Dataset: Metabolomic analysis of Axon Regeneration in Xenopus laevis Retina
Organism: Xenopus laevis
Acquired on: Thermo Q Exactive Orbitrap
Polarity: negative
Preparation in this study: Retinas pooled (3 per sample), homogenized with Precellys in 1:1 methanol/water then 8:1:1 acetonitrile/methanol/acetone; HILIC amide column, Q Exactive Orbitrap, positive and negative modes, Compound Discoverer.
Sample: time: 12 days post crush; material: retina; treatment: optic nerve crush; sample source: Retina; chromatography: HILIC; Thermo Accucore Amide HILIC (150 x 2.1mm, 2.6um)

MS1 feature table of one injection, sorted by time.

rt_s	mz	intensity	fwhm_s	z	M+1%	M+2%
73	105.959	8.1e4	8	-	-	-
73	158.846	7.7e4	4	-	-	-
73	138.005	7.2e4	9	1	14	12
73	136.909	7.2e4	6	-	-	-
73	316.948	7.0e4	5	-	-	-
73	336.859	6.9e4	7	-	-	-
73	310.734	6.6e4	5	-	-	-
73	207.836	6.2e4	4	-	-	-
73	250.112	6.2e4	5	-	-	-
73	188.933	6.1e4	6	-	-	-
73	309.959	5.8e4	6	-	-	-
73	126.880	5.5e4	6	-	-	-
73	137.008	5.4e4	4	-	-	-
73	146.907	5.3e4	6	-	-	-
73	258.916	4.8e4	5	-	-	-
73	229.791	4.8e4	4	-	-	-
73	146.965	4.8e4	7	-	-	-
73	326.830	4.6e4	7	-	-	-
73	256.050	4.6e4	4	-	-	-
73	231.071	4.5e4	5	-	-	-
73	328.128	4.5e4	7	1	22	-
73	205.839	4.5e4	4	-	-	-
73	166.833	4.3e4	5	-	-	-
73	191.855	4.3e4	5	-	-	-
73	300.097	4.2e4	4	-	-	-
73	325.185	4.1e4	4	-	-	-
73	118.004	4.1e4	13	-	-	-
73	179.902	3.9e4	6	-	-	-
73	236.096	3.7e4	4	-	-	-
73	264.136	3.7e4	10	1	19	-
73	219.091	3.6e4	4	-	-	-
73	311.169	3.6e4	4	-	-	-
73	384.936	3.2e4	10	-	-	-
73	102.956	3.1e4	7	-	-	-
73	232.764	3.0e4	5	-	-	-
73	214.880	3.0e4	6	-	-	-
73	314.113	3.0e4	5	-	-	-
73	267.748	2.9e4	4	-	-	-
73	230.766	2.9e4	5	-	-	-
73	128.877	2.8e4	7	-	-	-
73	212.834	2.7e4	4	-	-	-
73	156.996	2.6e4	6	-	-	-
73	145.941	2.6e4	6	-	-	-
73	207.918	2.6e4	4	-	-	-
73	248.887	2.6e4	4	-	-	-
73	185.865	2.5e4	7	-	-	-
73	387.078	2.4e4	6	-	-	-
73	433.236	2.4e4	6	1	23	-
73	432.097	2.4e4	6	-	-	-
73	277.131	2.4e4	6	-	-	-
73	158.978	2.3e4	6	-	-	-
73	121.003	2.3e4	9	-	-	-
73	214.833	2.3e4	6	-	-	-
73	287.152	2.3e4	5	-	-	-
73	321.103	2.2e4	5	-	-	-
73	234.761	2.1e4	6	-	-	-
73	339.200	2.1e4	4	-	-	-
73	209.833	2.0e4	6	-	-	-
73	138.019	1.9e4	6	-	-	-
73	209.061	1.8e4	6	-	-	-
73	252.109	1.8e4	4	-	-	-
73	169.873	1.7e4	9	-	-	-
73	231.932	1.7e4	7	-	-	-
73	233.827	1.7e4	6	-	-	-
73	137.024	1.7e4	5	-	-	-
73	182.810	1.7e4	7	-	-	-
73	423.208	1.7e4	7	-	-	-
73	191.929	1.7e4	6	-	-	-
73	154.923	1.7e4	6	-	-	-
73	174.864	1.6e4	7	-	-	-
73	258.047	1.6e4	6	-	-	-
73	156.873	1.6e4	6	-	-	-
73	102.901	1.6e4	6	-	-	-
73	423.223	1.6e4	6	-	-	-
73	194.924	1.5e4	6	-	-	-
73	405.205	1.5e4	7	-	-	-
73	318.088	1.5e4	4	-	-	-
73	269.746	1.4e4	5	-	-	-
73	161.865	1.4e4	5	-	-	-
73	419.221	1.4e4	13	-	-	-
73	110.933	1.4e4	7	-	-	-
73	263.115	1.3e4	12	-	-	-
73	131.035	1.3e4	5	-	-	-
73	269.987	1.3e4	4	-	-	-
73	135.075	1.3e4	12	-	-	-
73	236.081	1.3e4	7	-	-	-
73	300.032	1.2e4	10	-	-	-
73	279.056	1.2e4	8	-	-	-
73	165.836	1.2e4	5	-	-	-
73	306.773	1.2e4	9	-	-	-
73	238.858	1.1e4	8	-	-	-
73	89.023	1.1e4	6	-	-	-
73	386.842	1.0e4	8	-	-	-
73	115.003	1.0e4	4	-	-	-
73	210.071	1.0e4	7	-	-	-
73	220.097	9.9e3	10	-	-	-
73	156.871	9.6e3	9	-	-	-
73	84.008	8.9e3	14	-	-	-
73	512.296	8.3e3	7	-	-	-
73	218.988	7.7e3	13	-	-	-
73	226.978	7.3e3	10	-	-	-
73	529.643	6.4e3	13	-	-	-
73	393.196	6.0e3	8	-	-	-
73	276.110	5.9e3	8	-	-	-
76	162.982	1.7e5	27	-	-	-
76	142.896	7.5e4	8	-	-	-
76	68.994	7.2e4	24	-	-	-
76	159.007	8.2e3	48	-	-	-
76	789.384	7.2e3	15	-	-	-
76	179.863	7.2e3	24	-	-	-
77	210.900	6.6e3	10	-	-	-
77	190.842	5.9e3	17	-	-	-
78	82.971	1.3e5	16	-	-	-
79	164.835	2.3e5	5	-	-	-
79	159.869	1.5e5	4	-	-	-
79	139.001	1.4e5	10	-	-	-
79	201.802	1.2e5	6	-	-	-
79	193.815	4.9e4	6	-	-	-
79	105.959	4.1e4	7	-	-	-
79	257.819	2.7e4	4	-	-	-
79	248.961	2.7e4	4	-	-	-
79	255.822	2.5e4	4	-	-	-
79	218.817	1.4e4	14	-	-	-
79	172.066	1.2e4	12	-	-	-
79	220.814	1.1e4	15	-	-	-
79	203.799	1.1e4	12	-	-	-
79	172.111	1.1e4	16	-	-	-
79	167.005	6.1e3	5	-	-	-
79	158.874	5.2e3	14	-	-	-
80	171.831	8.1e3	10	-	-	-
80	189.892	6.8e3	26	-	-	-
82	233.827	1.4e4	21	-	-	-
83	158.870	2.8e4	13	-	-	-
85	189.837	6.9e3	10	-	-	-
87	138.859	2.0e5	4	-	-	-
87	107.993	6.8e4	16	-	-	-
87	105.959	5.5e4	15	-	-	-
87	129.975	3.3e4	3	-	-	-
87	102.956	2.7e4	3	-	-	-
87	212.834	1.8e4	9	-	-	-
87	160.867	1.5e4	10	-	-	-
87	139.896	1.4e4	12	-	-	-
87	146.965	1.3e4	7	-	-	-
87	84.950	8.6e3	6	-	-	-
87	237.795	7.8e3	10	-	-	-
87	239.793	6.8e3	9	-	-	-
87	187.839	6.1e3	10	-	-	-
87	269.812	5.6e3	9	-	-	-
87	183.004	5.1e3	12	-	-	-
88	164.835	1.6e5	8	-	-	-
88	159.869	1.6e5	6	-	-	-
88	180.899	1.4e5	4	-	-	-
88	125.899	1.4e5	5	-	-	-
88	244.807	1.4e5	5	-	-	-
88	189.857	1.1e5	5	-	-	-
88	246.805	1.1e5	5	-	-	-
88	312.731	1.0e5	9	1	7	92
88	172.083	9.9e4	10	-	-	-
88	305.963	9.8e4	5	-	-	-
88	164.004	9.2e4	9	-	-	-
88	235.926	9.1e4	16	-	-	-
88	307.961	9.0e4	5	1	12	38
88	125.898	8.8e4	5	-	-	-
88	170.870	8.2e4	5	-	-	-
88	310.733	7.6e4	5	-	-	-
88	178.815	7.4e4	16	-	-	-
88	180.972	6.6e4	4	-	-	-
88	138.005	5.2e4	15	-	-	-
88	127.896	4.8e4	5	-	-	-
88	128.959	4.0e4	4	-	-	-
88	248.802	3.7e4	5	-	-	-
88	146.907	3.6e4	6	-	-	-
88	248.961	3.6e4	4	-	-	-
88	336.078	3.4e4	4	-	-	-
88	316.727	3.3e4	5	-	-	-
88	118.013	2.9e4	5	-	-	-
88	336.859	2.8e4	5	-	-	-
88	214.833	2.7e4	5	-	-	-
88	418.081	2.6e4	4	-	-	-
88	229.791	2.6e4	8	-	-	-
88	316.948	2.4e4	4	-	-	-
88	383.157	2.3e4	4	-	-	-
88	267.748	2.2e4	4	-	-	-
88	326.830	2.1e4	4	-	-	-
88	192.928	2.0e4	5	-	-	-
88	258.916	2.0e4	5	-	-	-
88	148.906	1.8e4	5	-	-	-
88	277.131	1.7e4	4	-	-	-
88	352.073	1.7e4	4	-	-	-
88	126.880	1.6e4	5	-	-	-
88	207.918	1.6e4	4	-	-	-
88	432.097	1.6e4	4	-	-	-
88	197.889	1.5e4	6	-	-	-
88	321.103	1.4e4	5	-	-	-
88	218.088	1.4e4	7	-	-	-
88	88.003	1.3e4	4	-	-	-
88	232.764	1.2e4	8	-	-	-
88	248.887	1.2e4	4	-	-	-
88	234.761	1.2e4	3	-	-	-
88	269.746	1.1e4	5	-	-	-
